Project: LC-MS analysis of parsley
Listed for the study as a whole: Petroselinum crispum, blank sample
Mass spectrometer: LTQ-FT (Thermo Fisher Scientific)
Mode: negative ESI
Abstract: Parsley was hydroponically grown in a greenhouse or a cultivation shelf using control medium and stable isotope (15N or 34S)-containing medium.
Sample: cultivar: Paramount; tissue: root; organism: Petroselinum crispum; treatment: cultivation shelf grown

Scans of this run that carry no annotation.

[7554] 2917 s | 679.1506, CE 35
635.2540 (100)

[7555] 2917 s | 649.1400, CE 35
605.2377 (100)

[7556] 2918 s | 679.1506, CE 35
636.2767 (100), 635.5904 (21), 432.2238 (2)

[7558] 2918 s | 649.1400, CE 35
606.1797 (100), 517.3696 (16), 632.2465 (11), 590.1109 (9), 537.9821 (9), 607.1356 (9), 604.9932 (9), 443.3195 (8), 359.2242 (8), 528.0095 (7)

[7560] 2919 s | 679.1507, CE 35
635.2206 (100)

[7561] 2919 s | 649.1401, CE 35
605.1974 (100)

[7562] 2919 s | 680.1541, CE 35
636.2205 (100), 635.5016 (10)

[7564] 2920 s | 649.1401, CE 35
504.4433 (100), 606.3082 (87), 517.6083 (79), 608.1663 (45), 273.2242 (44), 511.3054 (44), 591.3105 (44), 613.2138 (42), 631.5745 (37), 634.8437 (35)

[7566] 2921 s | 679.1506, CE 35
635.1913 (100)

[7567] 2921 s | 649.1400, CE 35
605.2056 (100)

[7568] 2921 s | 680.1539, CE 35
636.2138 (100), 635.4924 (12)

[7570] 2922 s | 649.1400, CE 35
473.3051 (100), 631.8785 (99), 634.4926 (92), 574.1704 (88), 632.7093 (54), 494.1862 (54), 427.4398 (51), 518.4096 (46), 455.1568 (42), 474.3793 (41)

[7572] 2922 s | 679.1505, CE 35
635.2339 (100)

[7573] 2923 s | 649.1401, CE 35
605.2324 (100), 566.1924 (4), 640.3616 (4), 630.6243 (4), 589.0118 (3), 587.3972 (2)

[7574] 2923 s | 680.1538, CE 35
636.1371 (100)

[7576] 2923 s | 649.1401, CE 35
606.6459 (100), 473.1460 (60), 502.0839 (54), 590.5614 (49), 596.9061 (26), 635.3705 (25), 598.3367 (23), 631.4420 (20), 379.0707 (19), 560.4043 (19)

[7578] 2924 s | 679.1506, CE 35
635.2116 (100)

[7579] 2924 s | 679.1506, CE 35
636.2054 (100), 635.3196 (13)

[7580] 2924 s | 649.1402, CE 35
605.3348 (100), 604.6551 (3), 340.2355 (2), 630.4785 (2)

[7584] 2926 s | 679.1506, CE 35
635.2172 (100)

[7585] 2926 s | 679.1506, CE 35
636.2806 (100), 635.2703 (15)

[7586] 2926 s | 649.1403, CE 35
605.2194 (100), 517.0074 (61), 299.0009 (44), 473.1068 (38), 529.2281 (30), 315.1036 (29), 519.3726 (29), 512.4128 (25), 425.0615 (24), 630.2449 (17)

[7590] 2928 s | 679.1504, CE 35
635.2397 (100)

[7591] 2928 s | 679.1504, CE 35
636.3292 (100), 635.2308 (24)

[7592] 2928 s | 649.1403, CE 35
605.3194 (100), 631.6474 (5), 630.5807 (3), 413.3207 (2)

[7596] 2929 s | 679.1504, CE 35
635.2363 (100)

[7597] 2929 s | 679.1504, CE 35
636.2512 (100), 635.3765 (16)

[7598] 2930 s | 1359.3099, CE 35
1322.0685 (100)

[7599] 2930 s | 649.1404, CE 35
607.2042 (100), 605.5045 (69), 547.1370 (56), 319.1158 (54), 472.4266 (52), 630.9760 (51), 622.2247 (44), 529.0819 (43), 594.2610 (40), 300.1293 (39)

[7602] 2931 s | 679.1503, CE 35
635.2133 (100)

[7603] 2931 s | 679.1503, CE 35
636.3339 (100), 635.3629 (15)

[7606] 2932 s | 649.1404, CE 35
630.7703 (100), 561.2998 (72), 533.8704 (64), 472.4360 (59), 605.5839 (53), 545.5338 (46), 456.8981 (41), 517.4166 (40), 480.2933 (39), 299.2116 (39)

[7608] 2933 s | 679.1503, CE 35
635.2150 (100)

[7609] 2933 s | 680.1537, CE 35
636.2455 (100), 635.3879 (16)

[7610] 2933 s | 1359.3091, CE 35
930.8062 (100)

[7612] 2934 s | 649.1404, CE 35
589.2634 (100), 517.2511 (89), 519.3310 (86), 607.3476 (81), 605.4109 (75), 499.3301 (61), 298.8727 (37), 498.2355 (33), 487.2325 (32), 357.1130 (28)

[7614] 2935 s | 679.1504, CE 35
635.2462 (100)

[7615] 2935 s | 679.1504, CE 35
636.2449 (100), 635.2590 (18)

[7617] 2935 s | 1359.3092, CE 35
1299.1658 (100)

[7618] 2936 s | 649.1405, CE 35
529.2853 (100), 589.2723 (93), 607.1822 (76), 381.1835 (55), 299.1978 (48), 547.5426 (42), 427.3384 (34), 497.2532 (30), 553.3223 (27), 466.4733 (27)

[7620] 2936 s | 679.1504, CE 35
635.2277 (100)

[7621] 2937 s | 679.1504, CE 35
636.2452 (100), 635.4789 (33)

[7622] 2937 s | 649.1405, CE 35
589.4036 (100), 605.3139 (98), 299.1664 (68), 571.3929 (59), 493.3639 (53), 399.2016 (46), 466.9190 (43), 607.0737 (43), 570.4451 (40), 487.0827 (39)

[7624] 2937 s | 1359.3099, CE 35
982.6831 (100), 1221.4492 (32)

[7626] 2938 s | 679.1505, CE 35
635.2085 (100)

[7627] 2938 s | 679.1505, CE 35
636.3100 (100), 635.2382 (24), 647.2802 (5), 619.3312 (4)

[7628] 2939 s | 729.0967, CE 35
685.1420 (100), 643.1932 (43), 415.1555 (3), 711.2310 (3)

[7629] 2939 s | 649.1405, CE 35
589.3271 (100), 605.2130 (99), 544.9564 (93), 240.8365 (67), 634.8758 (45), 397.0768 (38), 473.3121 (38), 563.1156 (32), 606.9052 (25), 489.2000 (22)

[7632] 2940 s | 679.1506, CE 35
635.2444 (100), 646.3318 (3), 618.3251 (2)

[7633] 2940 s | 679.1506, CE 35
636.1492 (100), 647.2474 (3), 619.3728 (3)

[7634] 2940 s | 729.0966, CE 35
685.2331 (100), 643.1595 (39), 415.2389 (3), 711.2783 (2)

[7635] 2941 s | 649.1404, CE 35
473.5483 (100), 587.3583 (76), 631.3554 (66), 457.3822 (53), 604.5202 (51), 526.0676 (40), 515.1646 (37), 569.6357 (26), 586.5652 (24), 607.4097 (24)

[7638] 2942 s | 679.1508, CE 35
635.2194 (100), 646.3342 (4), 618.3605 (4)

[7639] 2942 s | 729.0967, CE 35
685.1840 (100), 643.1819 (40), 415.1399 (3), 711.2815 (2)

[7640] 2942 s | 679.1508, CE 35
636.3177 (100), 635.3796 (11), 619.2795 (10), 647.3549 (8), 648.4951 (4), 661.3350 (3)

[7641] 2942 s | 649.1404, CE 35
607.3277 (100), 605.2742 (72), 473.2842 (64), 565.4808 (64), 589.1681 (43), 604.1349 (37), 628.9846 (31), 478.8849 (28), 587.7244 (26), 441.2204 (23)

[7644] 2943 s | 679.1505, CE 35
635.2303 (100), 646.3476 (6), 618.3094 (5)

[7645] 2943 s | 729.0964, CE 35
685.1733 (100), 643.1992 (40), 415.1293 (3), 711.2133 (3)

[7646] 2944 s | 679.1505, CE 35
636.3041 (100), 647.4370 (20), 635.4709 (13), 619.3377 (10), 661.3355 (4), 648.4250 (4), 620.2994 (3), 618.6392 (3), 629.2499 (2), 662.3127 (2)

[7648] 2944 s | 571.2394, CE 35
395.3595 (100), 233.1489 (34), 553.2897 (30), 377.2684 (13), 511.3474 (10), 491.2940 (8), 347.3251 (4), 174.9914 (2), 465.4620 (2)

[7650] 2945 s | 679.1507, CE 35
635.2638 (100), 618.2883 (7), 646.4312 (7), 619.3469 (2), 647.4529 (2)

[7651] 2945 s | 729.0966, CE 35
685.1974 (100), 643.2371 (41), 415.2646 (3), 711.3253 (3)

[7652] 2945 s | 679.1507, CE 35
636.2999 (100), 619.3525 (25), 648.3750 (15), 647.3011 (15), 620.3947 (12), 635.2126 (9), 661.3663 (9), 618.4103 (3), 588.5159 (2), 662.3705 (2)

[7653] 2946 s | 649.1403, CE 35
607.3223 (100), 605.3409 (81), 630.3798 (76), 517.3826 (76), 589.1494 (59), 606.4305 (57), 473.5266 (49), 461.0792 (43), 457.2070 (41), 588.3099 (37)

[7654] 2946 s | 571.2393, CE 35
395.3294 (100), 233.1722 (39), 553.3653 (38), 377.3019 (15), 511.3626 (8), 491.4628 (7), 509.3297 (6), 174.9848 (4), 465.3099 (2), 453.4367 (2)

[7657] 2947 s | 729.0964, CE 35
685.1773 (100), 643.1761 (43), 711.2317 (3), 415.1550 (3)

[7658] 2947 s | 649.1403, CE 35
589.1863 (100), 607.3571 (81), 605.3478 (39), 517.2736 (36), 606.2929 (32), 547.0527 (20), 337.1453 (18), 631.4348 (14), 561.1021 (11), 630.3735 (11)

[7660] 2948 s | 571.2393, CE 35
395.2650 (100), 553.3405 (34), 233.1796 (33), 377.2988 (16), 491.3718 (11), 511.2247 (7), 509.2126 (2)

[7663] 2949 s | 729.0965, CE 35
685.1501 (100), 643.3179 (38), 711.1382 (3), 415.1420 (3)

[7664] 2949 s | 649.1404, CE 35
589.3027 (100), 607.3280 (64), 588.2203 (55), 605.3425 (17), 606.3511 (14), 517.6126 (12), 473.2161 (8), 530.0746 (7), 630.7250 (6), 501.2090 (6)

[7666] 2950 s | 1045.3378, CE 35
738.1963 (100), 869.3241 (54), 1027.2687 (32), 306.1658 (30), 916.1996 (25), 871.6128 (22), 720.1462 (21), 1009.3557 (12), 927.1461 (12), 983.4333 (8)

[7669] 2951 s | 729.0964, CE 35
685.1606 (100), 643.1760 (41), 415.2028 (3), 711.1546 (2)

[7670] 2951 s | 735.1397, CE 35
647.1856 (100), 691.0032 (3)

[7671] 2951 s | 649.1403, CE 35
589.2708 (100), 607.3910 (41), 588.1978 (23), 606.3635 (16), 587.2863 (7), 605.2656 (5), 631.3110 (3)

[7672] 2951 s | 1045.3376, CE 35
738.1210 (100), 306.1168 (43), 869.1854 (29), 1027.3359 (24), 1009.3353 (21), 720.2554 (11), 916.2784 (11), 915.5150 (8), 871.4086 (7), 872.4520 (6)

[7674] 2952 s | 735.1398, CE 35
647.2769 (100)

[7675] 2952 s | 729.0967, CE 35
685.1466 (100), 643.1740 (42), 415.1243 (3), 711.2802 (3)

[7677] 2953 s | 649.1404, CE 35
589.3939 (100), 607.2385 (54), 588.4081 (25), 606.3031 (10), 587.2252 (7), 605.3864 (3), 529.3668 (3), 517.6263 (2), 631.3340 (2)

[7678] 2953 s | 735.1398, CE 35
648.2437 (100), 647.2935 (17), 563.3544 (2), 691.2966 (2)

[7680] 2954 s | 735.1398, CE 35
647.1891 (100), 690.8255 (2)

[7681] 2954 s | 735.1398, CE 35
648.2971 (100), 647.3311 (9)

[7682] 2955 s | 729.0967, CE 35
685.1612 (100), 643.1816 (41), 415.1594 (3), 711.2963 (2)

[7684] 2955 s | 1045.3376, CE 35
738.2532 (100), 869.3734 (37), 306.1839 (31), 1027.2809 (24), 720.0918 (19), 1009.3558 (15), 871.3297 (14), 916.3180 (11), 880.4968 (9), 678.1331 (7)

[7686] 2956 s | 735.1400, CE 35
647.1805 (100)

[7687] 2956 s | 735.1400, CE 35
648.2256 (100), 647.2863 (38), 692.0272 (3)

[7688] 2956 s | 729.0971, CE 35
685.1609 (100), 643.2211 (39), 711.2226 (3), 415.1956 (3)

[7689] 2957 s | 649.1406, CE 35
589.3391 (100), 588.2213 (78), 607.2454 (45), 606.3752 (39), 605.4142 (15), 587.2361 (14), 604.7050 (2)

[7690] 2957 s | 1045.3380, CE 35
738.1151 (100), 306.0710 (43), 1027.3112 (37), 869.1858 (28), 720.2883 (23), 916.2277 (21), 1009.3909 (9), 985.0110 (9), 658.1612 (9), 772.2635 (9)

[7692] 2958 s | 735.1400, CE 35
647.1760 (100), 690.7794 (3)

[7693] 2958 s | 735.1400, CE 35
648.2023 (100), 647.2003 (42), 691.2628 (2)

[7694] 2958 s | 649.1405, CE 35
588.1296 (100), 589.2542 (87), 606.2524 (44), 607.2430 (43), 605.2333 (12)

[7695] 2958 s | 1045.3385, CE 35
738.2144 (100), 306.1850 (35), 869.4060 (34), 1027.2977 (27), 916.3882 (20), 1009.4341 (16), 720.3057 (15), 694.4323 (13), 871.4120 (12), 658.3539 (9)

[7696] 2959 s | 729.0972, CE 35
685.1286 (100), 643.1944 (39), 415.2105 (3), 711.2770 (2)

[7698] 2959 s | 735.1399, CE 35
647.2050 (100), 690.6493 (3)

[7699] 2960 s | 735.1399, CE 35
648.3535 (100), 647.7462 (45), 588.2383 (3)

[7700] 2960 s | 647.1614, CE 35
587.2422 (100), 605.2317 (44)

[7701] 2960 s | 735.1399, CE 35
649.2936 (100), 648.5342 (19), 693.2460 (8), 647.4316 (4), 719.5266 (4)

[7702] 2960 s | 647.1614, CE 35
589.2667 (100), 588.2698 (67), 607.3356 (46), 606.3737 (43), 587.4947 (18), 605.4020 (7)

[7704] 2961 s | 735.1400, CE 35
647.1896 (100), 690.8818 (2)

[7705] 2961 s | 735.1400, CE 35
648.0794 (100)
